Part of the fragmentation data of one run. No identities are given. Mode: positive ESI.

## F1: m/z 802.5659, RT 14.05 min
MZ, abundance
91.055, 5
119.085, 5
184.070, 5
227.131, 10
239.234, 6
241.193, 10
257.188, 7
259.205, 24
275.200, 15
313.271, 100
314.284, 5
333.240, 31
349.236, 12
373.188, 5
467.372, 15
507.403, 39
508.405, 9
547.438, 10
587.471, 14
589.485, 76
590.485, 22
802.564, 16

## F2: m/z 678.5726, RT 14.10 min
MZ, abundance
121.102, 11
135.117, 9
177.164, 6
189.162, 6
191.179, 16
201.163, 6
203.178, 9
205.193, 7
229.196, 16
247.203, 21
259.205, 15
405.351, 11
406.355, 6
423.362, 75
424.365, 28
439.355, 26
440.369, 9
441.371, 100
442.375, 24
458.402, 8
519.363, 21
520.367, 14

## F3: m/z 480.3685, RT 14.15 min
MZ, abundance
175.110, 4
181.048, 4
191.184, 4
219.209, 4
267.119, 5
309.176, 7
323.185, 7
351.215, 5
365.233, 6
379.249, 6
381.313, 6
393.262, 10
403.350, 8
407.278, 5
421.346, 12
439.356, 33
444.387, 11
445.327, 4
445.370, 24
446.363, 5
463.342, 100
464.348, 22

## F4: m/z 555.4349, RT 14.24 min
MZ, abundance
208.133, 4
236.128, 22
254.138, 100
255.141, 12
366.260, 11

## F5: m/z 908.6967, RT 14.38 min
MZ, abundance
71.088, 3
113.132, 22
149.024, 100
150.025, 4
167.034, 40
261.147, 12
279.158, 28
280.162, 3
391.283, 91
392.289, 12
483.378, 5

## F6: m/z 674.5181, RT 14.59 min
MZ, abundance
139.112, 10
161.135, 6
173.130, 6
193.124, 7
227.126, 66
241.195, 6
259.207, 33
267.158, 8
275.201, 15
276.204, 11
313.273, 100
314.282, 7
333.243, 18
349.237, 11
350.241, 12
467.366, 9
483.363, 8
505.388, 10
588.473, 6
589.481, 53
590.477, 6
606.479, 11

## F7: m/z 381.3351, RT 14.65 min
MZ, abundance
97.028, 44
97.099, 5
109.102, 5
111.117, 4
115.040, 100
121.104, 5
125.132, 3
127.146, 4
137.135, 4
139.143, 3
141.158, 3
153.090, 8
161.132, 5
167.111, 3
177.129, 3
363.326, 21
381.329, 55

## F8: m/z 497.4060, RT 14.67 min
MZ, abundance
88.079, 4
191.139, 4
297.219, 5
319.237, 5
379.316, 8
403.341, 8
419.325, 8
421.345, 77
421.398, 7
422.348, 22
437.340, 10
438.348, 5
439.356, 100
440.364, 13
456.381, 15
457.371, 4
479.361, 17
480.359, 6
480.374, 10
480.386, 7
481.363, 5
481.398, 6

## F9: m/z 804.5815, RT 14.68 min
MZ, abundance
81.071, 4
127.042, 4
129.053, 4
184.075, 15
195.140, 4
227.131, 4
229.141, 4
261.218, 21
269.173, 12
313.273, 100
314.274, 13
335.255, 32
351.248, 12
467.371, 10
468.367, 4
507.403, 45
508.401, 8
573.479, 11
589.485, 5
591.498, 37
592.507, 12
804.586, 5

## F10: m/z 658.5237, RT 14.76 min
MZ, abundance
99.080, 9
137.131, 9
161.132, 11
163.112, 9
175.146, 10
183.105, 8
227.127, 22
241.196, 19
259.204, 41
267.153, 8
275.200, 14
276.207, 10
277.217, 15
313.272, 100
314.275, 11
333.242, 18
349.232, 8
350.242, 8
351.254, 33
587.475, 8
589.482, 76
590.483, 16

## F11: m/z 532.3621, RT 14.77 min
MZ, abundance
88.077, 5
127.077, 3
131.052, 3
145.066, 5
147.043, 42
147.110, 3
159.041, 11
171.099, 5
173.060, 8
175.039, 100
176.041, 5
187.041, 8
189.055, 9
190.060, 3
192.065, 13
205.195, 4
455.373, 4

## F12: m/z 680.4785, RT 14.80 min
MZ, abundance
109.101, 3
138.031, 3
205.088, 5
211.061, 4
221.114, 4
223.094, 5
223.136, 4
441.367, 3
507.359, 3
517.359, 3
517.391, 3
518.383, 4
519.363, 36
520.364, 20
533.375, 12
534.389, 6
591.389, 5
592.395, 3
645.471, 6
646.477, 4
647.478, 3
680.477, 100

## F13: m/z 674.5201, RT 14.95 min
MZ, abundance
109.100, 9
121.100, 13
129.092, 8
139.113, 11
155.105, 13
163.115, 12
171.118, 9
209.113, 12
227.129, 22
229.147, 24
239.234, 14
241.146, 27
247.201, 10
313.271, 100
349.237, 11
367.248, 10
467.372, 37
479.372, 22
507.405, 10
589.475, 12
641.432, 11
674.524, 9

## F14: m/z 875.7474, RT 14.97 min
MZ, abundance
393.350, 21
411.362, 100
412.365, 18
429.371, 22
430.375, 5
447.383, 13

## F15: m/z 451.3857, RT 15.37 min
MZ, abundance
92.059, 4
111.098, 4
121.100, 7
125.065, 8
133.100, 10
155.070, 17
161.096, 5
167.073, 32
168.072, 5
179.107, 41
195.101, 4
201.159, 4
253.210, 4
355.257, 5
363.316, 16
377.342, 5
379.294, 4
409.360, 4
415.359, 7
433.365, 100
434.375, 10
435.345, 45

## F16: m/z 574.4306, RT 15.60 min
MZ, abundance
95.085, 7
97.101, 5
107.086, 5
109.100, 5
121.103, 5
135.081, 7
135.115, 7
167.107, 6
181.121, 6
301.289, 6
303.304, 51
304.309, 10
317.320, 12
327.301, 20
345.315, 49
346.321, 5
377.341, 100
378.342, 13
395.353, 4
437.362, 44
438.361, 5
497.385, 7

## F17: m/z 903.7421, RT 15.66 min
MZ, abundance
95.086, 4
109.102, 5
139.077, 15
149.131, 4
177.091, 6
191.178, 6
193.085, 5
195.136, 5
205.194, 19
219.210, 3
223.168, 7
245.226, 4
249.183, 5
289.290, 9
307.298, 12
427.361, 7
441.374, 46
442.375, 11
445.367, 100
446.370, 22
463.377, 53
464.378, 10

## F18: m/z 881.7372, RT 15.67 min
MZ, abundance
95.086, 10
109.102, 7
121.100, 3
135.118, 3
167.104, 7
181.122, 6
191.178, 8
195.139, 9
203.182, 3
205.194, 29
206.198, 3
217.194, 6
219.211, 7
223.170, 12
231.210, 4
235.169, 7
237.185, 3
245.227, 9
249.183, 9
277.215, 4
441.372, 100
442.377, 22

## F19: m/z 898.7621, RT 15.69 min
MZ, abundance
95.086, 9
167.105, 5
177.163, 4
191.177, 7
195.139, 7
205.195, 19
217.193, 5
219.215, 5
223.169, 15
245.227, 11
249.185, 7
277.218, 5
423.363, 5
437.357, 8
441.372, 100
442.379, 22
458.401, 8
485.353, 6

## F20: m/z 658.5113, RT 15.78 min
MZ, abundance
95.086, 3
137.095, 4
165.092, 16
183.102, 100
184.105, 7
227.127, 25
277.216, 3
313.272, 13
351.253, 9
589.485, 6

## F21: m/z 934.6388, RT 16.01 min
MZ, abundance
219.175, 17
415.174, 35
471.235, 48
472.247, 8
527.300, 82
528.307, 14
563.233, 9
581.237, 31
582.241, 9
583.363, 17
619.291, 10
637.301, 60
638.303, 13
639.425, 15
675.351, 13
693.363, 77
694.366, 23
731.414, 25
749.425, 100
750.426, 29
805.485, 20
934.639, 72

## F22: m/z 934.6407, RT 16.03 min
MZ, abundance
219.174, 16
415.175, 32
471.238, 52
527.301, 84
528.302, 16
581.239, 33
582.242, 10
583.360, 17
619.292, 9
637.301, 58
638.304, 15
639.424, 14
675.354, 14
693.363, 79
694.367, 22
731.416, 24
732.417, 7
749.427, 100
750.428, 32
805.489, 23
806.490, 8
934.640, 71

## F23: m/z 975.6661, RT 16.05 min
MZ, abundance
95.086, 15
117.077, 29
123.079, 12
135.114, 15
137.104, 15
149.132, 28
155.105, 12
159.117, 24
203.174, 12
217.190, 14
274.191, 20
292.123, 13
299.150, 12
330.240, 12
359.289, 14
417.435, 13
458.408, 12
485.343, 16
499.381, 14
619.810, 12
834.588, 11
975.654, 100

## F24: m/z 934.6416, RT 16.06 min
MZ, abundance
219.175, 11
415.174, 29
471.238, 40
527.300, 67
528.302, 14
581.239, 29
582.245, 7
583.361, 15
619.294, 8
637.299, 48
638.308, 12
639.424, 14
675.352, 11
693.362, 69
694.366, 19
731.416, 20
732.418, 7
749.426, 100
750.428, 36
805.489, 27
806.491, 8
934.639, 73

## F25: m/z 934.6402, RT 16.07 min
MZ, abundance
219.174, 15
415.175, 29
471.238, 47
527.299, 79
528.303, 15
581.240, 25
582.243, 7
583.362, 14
619.291, 8
637.300, 52
638.304, 13
639.426, 14
675.350, 14
693.363, 71
694.365, 22
731.415, 19
732.412, 7
749.425, 100
750.428, 33
805.489, 27
806.495, 9
934.643, 69

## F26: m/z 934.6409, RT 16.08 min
MZ, abundance
219.174, 17
415.172, 38
471.238, 48
472.236, 7
527.300, 74
528.303, 17
581.238, 29
582.239, 7
583.359, 14
619.295, 10
637.299, 50
638.303, 10
639.430, 10
675.351, 12
693.363, 59
694.371, 19
731.418, 23
749.426, 100
750.426, 25
805.490, 18
861.551, 7
934.638, 52

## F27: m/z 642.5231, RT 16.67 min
MZ, abundance
95.085, 11
109.101, 7
119.089, 7
121.100, 9
137.131, 8
149.133, 15
161.131, 11
163.147, 9
175.150, 8
243.211, 16
261.221, 59
262.224, 7
313.273, 100
314.276, 17
335.256, 69
336.263, 8
351.259, 8
407.364, 11
441.369, 36
493.387, 7
573.486, 46
591.494, 22

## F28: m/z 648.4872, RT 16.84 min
MZ, abundance
95.089, 8
138.029, 7
211.056, 7
223.131, 12
230.038, 12
295.151, 8
391.249, 7
407.277, 15
408.277, 6
478.356, 7
507.366, 17
508.371, 9
518.399, 18
547.387, 7
550.381, 6
559.394, 100
560.398, 61
561.407, 13
629.471, 27
630.486, 32
631.487, 7
648.487, 70

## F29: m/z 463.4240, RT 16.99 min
MZ, abundance
111.116, 30
125.129, 11
137.135, 23
149.019, 15
149.127, 14
161.095, 11
167.070, 16
181.084, 11
231.137, 12
295.235, 12
323.196, 14
323.336, 12
400.355, 14
403.348, 13
405.368, 100
420.353, 13
423.356, 56
427.328, 13
429.400, 14
445.364, 30
446.365, 14
447.387, 61

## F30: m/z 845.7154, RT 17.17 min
MZ, abundance
405.350, 17
423.361, 100
424.363, 18

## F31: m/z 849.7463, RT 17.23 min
MZ, abundance
95.086, 5
109.101, 5
149.132, 4
163.147, 3
177.163, 26
189.163, 12
191.178, 12
195.172, 9
203.179, 16
205.194, 3
217.193, 12
221.188, 4
231.210, 3
245.224, 4
257.225, 5
297.255, 3
299.273, 4
407.365, 58
408.369, 12
425.376, 100
426.378, 21

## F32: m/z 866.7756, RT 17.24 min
MZ, abundance
177.163, 10
189.164, 5
191.179, 5
195.174, 8
203.179, 7
217.194, 4
407.366, 33
408.368, 7
425.376, 100
426.379, 19
442.402, 14

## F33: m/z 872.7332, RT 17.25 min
MZ, abundance
447.356, 96
447.414, 4
448.360, 59
449.363, 5
465.367, 100
466.370, 63
467.376, 4
488.385, 4
872.727, 12

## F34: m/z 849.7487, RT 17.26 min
MZ, abundance
95.085, 5
109.100, 5
149.132, 4
151.147, 4
163.147, 3
177.163, 27
189.163, 13
191.178, 11
195.173, 9
203.179, 14
217.194, 9
219.209, 4
221.189, 4
231.209, 6
245.225, 4
257.225, 5
297.256, 4
299.272, 5
407.365, 59
408.368, 11
425.376, 100
426.379, 20

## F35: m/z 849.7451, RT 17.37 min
MZ, abundance
117.090, 7
135.114, 6
151.148, 6
163.149, 5
177.163, 19
189.164, 12
190.166, 5
191.178, 11
195.175, 10
203.181, 12
217.194, 6
219.214, 9
221.193, 5
257.225, 7
311.266, 5
313.285, 5
407.366, 53
408.373, 14
423.365, 21
424.364, 43
425.378, 100
426.377, 18

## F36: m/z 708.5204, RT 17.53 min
MZ, abundance
109.100, 11
119.083, 4
123.117, 4
135.115, 9
147.116, 6
149.136, 5
159.117, 4
161.130, 6
184.071, 4
191.179, 9
201.163, 4
203.176, 10
205.193, 6
217.195, 5
255.212, 5
299.277, 6
325.286, 16
407.362, 19
407.402, 4
423.366, 6
441.371, 100
442.377, 20

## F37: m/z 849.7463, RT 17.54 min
MZ, abundance
109.101, 7
121.100, 4
177.163, 39
178.165, 4
189.163, 12
191.180, 5
195.174, 19
203.178, 8
217.194, 8
221.189, 4
231.209, 4
257.224, 4
299.270, 4
407.365, 52
408.368, 9
424.366, 3
425.376, 100
426.379, 18

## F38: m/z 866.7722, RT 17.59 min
MZ, abundance
177.163, 13
189.162, 4
195.174, 12
217.195, 5
221.185, 4
407.363, 23
408.367, 4
425.375, 100
426.379, 20
442.403, 18
443.403, 4

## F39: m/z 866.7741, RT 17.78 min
MZ, abundance
177.163, 6
189.163, 7
195.174, 6
203.180, 9
217.193, 3
407.366, 25
408.368, 3
425.378, 100
426.381, 18
442.403, 20
443.408, 3

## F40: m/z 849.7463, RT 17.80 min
MZ, abundance
177.164, 14
189.164, 11
191.180, 4
195.174, 6
203.179, 18
205.195, 5
217.194, 8
221.189, 3
229.195, 3
231.209, 3
407.367, 42
408.370, 8
425.378, 100
426.381, 21

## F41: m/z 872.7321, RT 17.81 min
MZ, abundance
447.358, 88
448.364, 65
449.367, 10
465.369, 100
466.373, 69
467.385, 15
489.385, 4
872.735, 10

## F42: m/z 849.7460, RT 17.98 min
MZ, abundance
121.099, 3
163.147, 13
177.163, 17
191.179, 4
195.174, 5
205.195, 5
231.209, 16
245.223, 6
299.273, 11
407.365, 31
408.369, 5
425.376, 100
426.382, 19

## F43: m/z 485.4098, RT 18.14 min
MZ, abundance
149.154, 3
151.145, 5
163.145, 6
177.161, 7
203.180, 6
205.191, 7
207.168, 3
219.173, 4
219.209, 5
221.188, 3
231.207, 6
231.228, 4
233.191, 4
261.224, 3
311.269, 5
407.362, 20
408.375, 3
425.376, 100
426.379, 11
485.406, 32

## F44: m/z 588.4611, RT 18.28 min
MZ, abundance
139.078, 8
167.071, 48
431.351, 56
432.360, 100
433.366, 61
434.368, 10

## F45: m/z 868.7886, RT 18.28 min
MZ, abundance
95.086, 3
109.100, 4
117.092, 4
125.095, 9
191.180, 9
205.195, 10
209.190, 3
217.197, 4
219.210, 5
407.364, 12
425.377, 61
425.435, 3
426.382, 13
427.393, 100
428.395, 15
442.399, 14
444.421, 22

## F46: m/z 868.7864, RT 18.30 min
MZ, abundance
109.103, 3
125.095, 5
127.111, 5
191.181, 4
205.195, 7
219.213, 6
407.368, 12
409.382, 4
425.376, 65
426.382, 12
427.393, 100
428.396, 16
442.402, 12
444.421, 15
445.424, 4

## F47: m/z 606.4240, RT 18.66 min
MZ, abundance
107.049, 5
149.056, 4
154.864, 5
163.115, 12
164.114, 4
167.104, 6
175.118, 9
176.137, 5
205.122, 16
211.950, 5
219.097, 4
219.173, 100
261.195, 12
269.843, 5
313.175, 5
416.192, 7
471.246, 9
527.305, 5
563.225, 96
564.233, 15
565.232, 5
580.861, 5

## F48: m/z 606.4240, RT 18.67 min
MZ, abundance
83.052, 18
113.101, 6
133.067, 6
163.112, 34
164.114, 9
203.051, 5
203.114, 5
205.120, 20
210.235, 5
217.130, 5
219.176, 100
220.176, 11
259.172, 6
260.171, 6
261.177, 9
415.172, 7
415.182, 11
415.196, 7
527.306, 9
563.222, 83
564.226, 7
581.244, 9

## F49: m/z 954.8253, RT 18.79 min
MZ, abundance
95.085, 3
109.100, 4
123.116, 3
137.133, 5
163.147, 4
191.179, 16
203.180, 4
205.193, 4
219.211, 11
259.241, 5
409.381, 100
410.385, 20
469.402, 28
470.409, 6
486.428, 10

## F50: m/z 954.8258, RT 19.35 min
MZ, abundance
109.102, 3
137.132, 3
149.134, 5
177.165, 10
191.178, 19
205.194, 9
219.211, 21
409.382, 100
410.386, 25
469.402, 53
470.408, 11
486.424, 13
487.433, 4

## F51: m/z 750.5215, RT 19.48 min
MZ, abundance
88.075, 100
233.174, 3
607.391, 8
663.451, 50
664.455, 18
750.521, 68

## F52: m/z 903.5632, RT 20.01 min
MZ, abundance
117.093, 1
460.226, 1
492.255, 1
505.223, 1
515.241, 1
520.245, 6
521.251, 1
548.266, 1
575.271, 3
576.271, 1
593.278, 1
604.549, 2
605.280, 1
606.282, 14
607.278, 2
607.339, 1
635.254, 1
635.289, 1
703.339, 1
885.552, 1
886.582, 1
903.560, 100

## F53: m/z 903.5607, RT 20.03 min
MZ, abundance
117.093, 1
292.219, 1
460.218, 1
492.244, 2
515.230, 1
519.229, 1
520.244, 6
521.245, 2
546.252, 1
548.273, 1
575.265, 2
576.259, 1
593.277, 1
605.272, 1
606.284, 11
606.342, 1
607.278, 3
871.576, 1
885.542, 1
886.548, 1
903.562, 100

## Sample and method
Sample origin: Euphorbia fiherenensis
Instrument: Maxis II q-TOF
Preparation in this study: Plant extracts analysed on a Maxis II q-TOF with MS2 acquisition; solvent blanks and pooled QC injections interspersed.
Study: Various plant parts
